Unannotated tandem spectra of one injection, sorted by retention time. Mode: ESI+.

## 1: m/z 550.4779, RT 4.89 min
88.0766|2
88.1135|42
100.1120|2
132.1368|7
165.0918|6
221.0820|6
318.1091|2
416.2898|1
429.3746|4
463.2544|1
473.4195|2
487.3724|1
490.2561|6
507.3879|5
515.4360|2
532.3977|3
532.4114|4
550.4781|100

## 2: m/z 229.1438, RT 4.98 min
74.0950|5
88.1114|10
100.1135|11
113.9579|43
127.0818|47
127.9519|12
128.0836|18
141.0621|19
169.0986|42
187.0729|15
187.1106|22
187.1535|44
211.1396|23
212.0962|12
229.1453|100

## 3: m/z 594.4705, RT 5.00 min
100.1122|13
104.1103|3
184.0709|2
443.3137|1
457.0203|1
487.0389|1
487.0580|3
532.8022|3
549.2806|1
549.3109|4
577.4760|3
594.4740|100

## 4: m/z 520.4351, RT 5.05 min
88.0758|3
88.1133|62
89.0640|2
100.1119|1
102.1301|4
184.0703|3
321.0346|1
460.3866|2
503.2985|7
520.4328|100

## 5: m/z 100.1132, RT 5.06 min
53.0428|4
55.0570|100
56.0520|2
58.0677|4
83.0870|63
100.1131|80

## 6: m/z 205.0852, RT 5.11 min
102.9963|21
106.0735|11
118.0620|22
118.0875|100
124.0815|46
127.9524|81
145.0585|49
162.1267|39
187.0079|14
187.9882|21

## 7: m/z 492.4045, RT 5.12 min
59.0637|11
60.0627|2
60.0837|3
74.0988|3
88.1140|3
100.1126|3
101.1076|3
102.1281|90
149.0220|2
251.0433|10
269.1599|3
307.1122|11
363.1705|34
391.2918|2
397.0783|2
411.0950|2
419.2310|26
460.3728|2
475.1714|2
475.2957|41
492.3982|100

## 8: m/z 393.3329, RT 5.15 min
57.0739|8
71.0860|7
72.0891|5
113.1306|8
114.1349|4
149.0231|64
150.0275|77
151.0290|61
167.0316|12
168.0330|9
169.0359|10
179.1783|3
263.1538|6
279.1541|5
280.1664|5
281.1649|22
310.1369|3
310.1444|7
333.1245|6
375.3785|3
376.2787|3
393.3356|100

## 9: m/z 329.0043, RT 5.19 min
80.9740|4
98.9855|100
174.9867|15
174.9936|34
176.9889|47
183.0455|9
250.9968|11
252.9987|36
268.9923|15
294.2091|4
329.0076|86

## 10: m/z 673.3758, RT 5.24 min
184.0714|31
184.0844|23
548.0256|13
614.1812|100
673.3841|58

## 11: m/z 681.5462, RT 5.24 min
468.4719|2
474.4684|2
492.4792|1
498.4821|13
565.2396|1
621.2920|1
621.3107|1
622.4737|26
664.4422|1
681.5482|100

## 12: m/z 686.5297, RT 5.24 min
184.0717|36
474.4651|4
492.4864|2
514.4565|26
515.4515|3
638.4517|36
645.3035|6
675.5397|100
676.5386|6
676.5590|3
686.5237|22

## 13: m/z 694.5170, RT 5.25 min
74.0994|2
219.1714|2
220.1763|1
280.2639|2
327.2896|1
407.2510|1
448.7829|2
474.4657|10
492.4759|8
579.5316|34
621.3327|4
654.4047|1
654.4183|1
664.9724|7
692.2889|1
694.5161|100

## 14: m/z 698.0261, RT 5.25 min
146.9813|4
474.4701|2
514.4585|70
515.4620|59
638.1501|6
638.4494|91
639.4548|100
698.0231|12

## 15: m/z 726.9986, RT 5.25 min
184.0753|4
185.0849|3
336.1349|3
514.4506|11
514.4651|20
515.4665|14
638.4543|64
639.4617|35
697.5197|100
697.5577|4
698.4940|4
698.5262|59
702.0135|8

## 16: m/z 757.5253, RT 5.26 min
514.4532|5
638.4481|18
697.5219|100
699.5322|4

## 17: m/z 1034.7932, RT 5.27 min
414.2688|2
514.4618|4
515.4585|2
638.4442|20
643.2985|4
643.3354|9
644.3211|7
697.5217|100
698.5270|11
1034.7886|29

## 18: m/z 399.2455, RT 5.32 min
57.0781|2
59.0643|6
88.1158|2
101.0963|1
109.0989|1
111.0454|2
125.0035|2
199.0724|19
243.0885|1
256.9749|7
299.1607|35
312.1860|5
322.1750|2
338.9637|3
338.9862|1
381.3159|16
382.2475|3
382.3786|5
399.2504|100

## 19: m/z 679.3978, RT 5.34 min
59.0632|46
184.0718|100
185.0762|26
619.1609|7
619.1787|4
621.3381|36
677.2216|10

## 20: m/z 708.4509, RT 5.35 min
88.1140|11
184.0705|1
415.1532|1
429.3671|1
495.4896|2
501.4789|1
519.4966|1
524.4946|2
525.5049|9
593.5044|2
621.3489|15
648.4913|3
649.4904|11
678.9754|1
706.1408|1
708.4407|100

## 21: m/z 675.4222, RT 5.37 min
124.9983|2
184.0726|100
617.1773|3
657.5310|3
675.4177|58

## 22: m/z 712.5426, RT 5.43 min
124.9982|2
184.0721|42
266.1559|2
266.1729|5
518.4863|4
529.4790|5
540.4724|23
571.4641|25
571.4998|4
653.4332|3
653.4631|3
664.4672|46
665.4524|7
695.5062|6
699.5416|4
700.4773|4
701.5596|100
702.5601|11

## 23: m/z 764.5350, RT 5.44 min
184.0745|6
253.2544|2
316.1860|2
318.2007|3
337.2885|5
401.2814|4
565.2156|4
575.4617|3
575.5045|100
579.5259|24
616.1620|5
617.1757|45
623.5085|3
677.5587|5
704.2346|3
706.5494|3
723.5318|16
747.4426|4
747.5223|9
764.5345|45

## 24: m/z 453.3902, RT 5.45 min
59.0632|1
88.1140|1
171.0998|1
187.0367|3
366.2143|2
393.3273|1
420.3589|1
435.3768|19
453.3905|100

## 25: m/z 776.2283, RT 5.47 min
147.0652|2
184.0717|3
223.0632|5
266.9996|5
281.0503|15
297.0813|5
341.0193|13
355.0688|33
371.1003|35
389.1079|2
415.0364|3
429.0872|16
445.1178|19
503.1076|14
519.1331|5
593.4509|4
616.1754|3
617.1750|5
717.4446|7
725.1567|2
741.1923|13
776.2282|100

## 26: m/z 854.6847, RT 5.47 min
149.0229|11
167.0350|4
184.0721|5
261.1482|4
279.1619|5
391.2842|100
408.3061|4
429.3688|25
447.3425|4
447.3561|4
469.3684|6
470.3636|4
671.4353|5
723.5457|11
724.5479|6
767.4417|4
767.4684|5
819.5429|7
819.5930|5
836.6036|14
837.5861|8
854.6819|12

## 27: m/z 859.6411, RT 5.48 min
413.2648|100
469.3643|19
797.4650|3
799.5211|3

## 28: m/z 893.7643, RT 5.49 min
165.0915|21
166.0967|4
327.2880|5
328.2869|4
329.2943|3
429.3706|35
430.3767|27
446.4025|8
447.3796|10
447.4098|3
613.5150|12
614.5209|55
615.5212|42
616.5267|100
724.5297|3
806.5626|2
875.5576|3
876.5521|37

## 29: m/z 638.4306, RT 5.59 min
88.1133|25
223.0523|1
279.1160|2
335.1753|1
397.0551|1
453.1201|2
509.1840|10
565.2523|4
621.3090|48
638.4296|100

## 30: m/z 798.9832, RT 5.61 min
149.0267|7
184.0730|100
219.1723|28
391.3008|45
392.2800|4
460.2343|16
613.5167|42
614.4952|33
614.5234|19
614.5444|5
615.4632|37
619.4649|5
737.4844|10
739.4846|5

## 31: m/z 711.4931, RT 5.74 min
59.0638|4
506.4887|2
528.4725|60
652.4644|100

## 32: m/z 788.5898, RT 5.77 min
184.0730|15
603.5333|9
730.5344|100
788.5828|46

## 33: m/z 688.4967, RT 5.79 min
133.0864|1
184.0742|1
251.2527|2
438.3185|2
503.2969|7
507.4927|1
508.4989|4
547.4658|60
573.4890|2
616.1614|1
670.5483|11
671.4832|3
688.5064|100

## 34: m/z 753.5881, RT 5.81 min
146.9823|2
184.0730|29
548.4681|3
548.4889|1
569.4531|2
570.4583|12
693.4442|2
694.4478|16
753.5804|100

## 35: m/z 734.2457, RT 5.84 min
184.0719|4
616.1732|100
674.2263|18
734.2518|11

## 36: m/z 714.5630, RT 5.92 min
184.0731|31
542.4869|19
543.4943|2
573.4833|36
666.4806|31
667.4832|5
703.5721|100
704.5765|17

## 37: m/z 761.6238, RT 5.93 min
184.0736|26
703.5726|100
761.6228|20

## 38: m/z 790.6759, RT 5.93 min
184.0724|41
361.2831|2
369.3494|53
386.3714|3
404.3849|21
603.5231|6
604.5312|7
605.5375|42
647.4911|3
648.4825|3
648.5042|3
649.5103|52
703.5703|100
731.4641|3
732.5401|3
743.4677|3
790.6837|8

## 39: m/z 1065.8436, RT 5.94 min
184.0736|16
542.4856|7
666.4806|12
703.5699|100
704.5807|11
725.5449|72
726.5518|7
1065.8412|38

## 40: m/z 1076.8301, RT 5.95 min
542.4874|7
666.4841|22
725.5530|100
726.5478|11
1076.8312|45

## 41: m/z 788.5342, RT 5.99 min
184.0731|5
603.5316|84
647.4993|29
730.5338|3
788.5323|100

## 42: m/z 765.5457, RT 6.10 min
184.0728|21
185.0744|3
580.5366|4
623.4979|5
624.5036|68
666.4835|4
667.4851|2
706.5336|11
707.5358|100
725.5513|12
726.5564|10
752.5737|2
756.5518|3

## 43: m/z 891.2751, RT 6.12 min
59.0637|7
184.0726|5
613.5454|3
614.5271|2
614.5509|19
614.5901|2
621.4810|3
706.5248|4
706.5952|2
745.4754|3
749.0546|2
776.5589|2
804.5270|4
806.5481|1
831.4633|2
831.5060|1
832.5910|5
833.5219|1
833.5837|45
874.5450|3
874.5808|8
891.2711|100

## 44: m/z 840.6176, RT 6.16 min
184.0728|11
655.5537|10
782.5665|100
840.6161|28

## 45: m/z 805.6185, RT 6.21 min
146.9813|1
184.0730|24
600.5039|1
621.4792|1
622.4867|6
645.4868|1
706.5385|1
732.5499|2
745.4663|1
746.4758|7
769.4742|1
782.5627|6
783.5689|1
787.6105|1
805.6131|100

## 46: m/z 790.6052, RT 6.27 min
184.0733|49
605.5469|29
649.5121|17
732.5487|100
782.5577|3

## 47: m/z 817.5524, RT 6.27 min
184.0740|35
185.0741|3
478.3341|2
550.3281|2
645.4813|16
676.5210|3
717.5842|3
759.5693|14
769.4698|14
806.5631|100
807.5496|6
807.5839|8
808.5685|13
809.5497|4
809.5814|7
810.5829|6

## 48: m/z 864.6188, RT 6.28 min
184.0740|11
806.5640|100
864.6149|19

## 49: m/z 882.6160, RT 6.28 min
184.0733|31
605.5456|100
763.4225|2
782.5671|68
783.5723|28
784.5730|3
807.5479|2
822.4703|3
822.5458|2
838.5198|4
865.5417|3
865.5806|13

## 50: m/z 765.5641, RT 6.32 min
580.5348|15
623.4981|8
624.5030|100

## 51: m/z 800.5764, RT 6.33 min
184.0721|16
524.3696|1
717.6100|1
739.5802|1
740.5599|2
758.5532|1
782.5590|10
783.5726|7
784.5618|2
784.5932|1
796.5274|1
800.5777|100

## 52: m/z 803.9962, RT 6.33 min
146.9805|3
184.0727|72
185.0762|4
489.2309|3
599.5038|6
621.4816|90
745.4258|3
745.4751|100
758.5579|64
759.5536|3
782.5637|82
783.5709|54
784.5710|23

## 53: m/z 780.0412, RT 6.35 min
146.9815|2
184.0729|48
185.0760|6
575.5012|5
597.4818|20
721.4726|27
758.5658|66
759.5685|100
760.5726|49

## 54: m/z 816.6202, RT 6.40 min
184.0727|14
631.5590|4
758.5657|100
816.6116|25

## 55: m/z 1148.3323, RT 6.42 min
184.0720|6
597.4846|4
721.4745|7
758.5616|75
759.5697|6
780.5463|100
781.5528|10
1148.3333|30

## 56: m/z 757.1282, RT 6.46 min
124.9995|2
184.0726|100
185.0770|7
431.1852|4
502.3294|3
575.4960|12
576.5072|7
599.5011|2
607.3836|2
711.4169|5
712.4234|3
732.5729|2
733.5505|2
755.5412|2
755.5654|3

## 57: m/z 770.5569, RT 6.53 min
184.0724|17
185.0759|1
575.4933|1
579.5287|1
581.5345|2
597.4837|1
598.4888|1
601.5134|2
627.5320|1
629.5404|7
711.4705|1
721.4589|1
721.4909|1
722.4784|1
723.4885|1
727.4607|2
758.5656|7
759.5684|11
760.5665|4
770.5661|100

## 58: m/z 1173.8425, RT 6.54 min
184.0742|15
721.4732|8
722.4717|5
746.5639|7
758.5665|46
759.5682|22
780.5512|73
781.5530|37
782.5640|28
783.5710|7
784.5811|51
785.5834|10
804.5516|16
805.5563|9
806.5613|52
807.5695|16
808.5558|7
808.5847|16
809.5957|9
830.5620|19
831.5642|10
1173.8438|100

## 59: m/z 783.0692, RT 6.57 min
124.9998|3
184.0729|100
185.0759|8
758.5656|13
759.5687|11
780.5458|13
781.5505|11
783.0628|5

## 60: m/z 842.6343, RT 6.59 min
184.0730|12
784.5803|100
842.6304|22

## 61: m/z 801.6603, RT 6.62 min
184.0723|100
185.0731|3
219.1713|14
463.3230|3
601.5208|6
635.4968|4
743.5822|3
747.4841|2
759.4926|4
772.5749|10
783.5589|8
783.6349|3
783.6795|3
784.5084|2
784.5793|50
794.5709|4
796.5867|12
797.5637|10
798.5931|3

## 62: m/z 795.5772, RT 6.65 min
184.0723|18
185.0754|2
186.0773|2
601.5222|1
612.5067|2
623.5032|6
654.5369|2
736.4899|2
747.4864|7
758.5723|1
780.5507|1
784.5797|48
785.5834|5
786.5812|1
795.5890|100

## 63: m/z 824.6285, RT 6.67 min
184.0722|14
766.5698|100

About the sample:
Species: Homo sapiens
Clinical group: Sudden Infant Death Syndrome
Material: postmortem serum
Method: positive mode
Title: Metabolomics Workbench ST000673 - GNPS - Lipidomics in (SIDS) Sudden Infant Death Syndrome
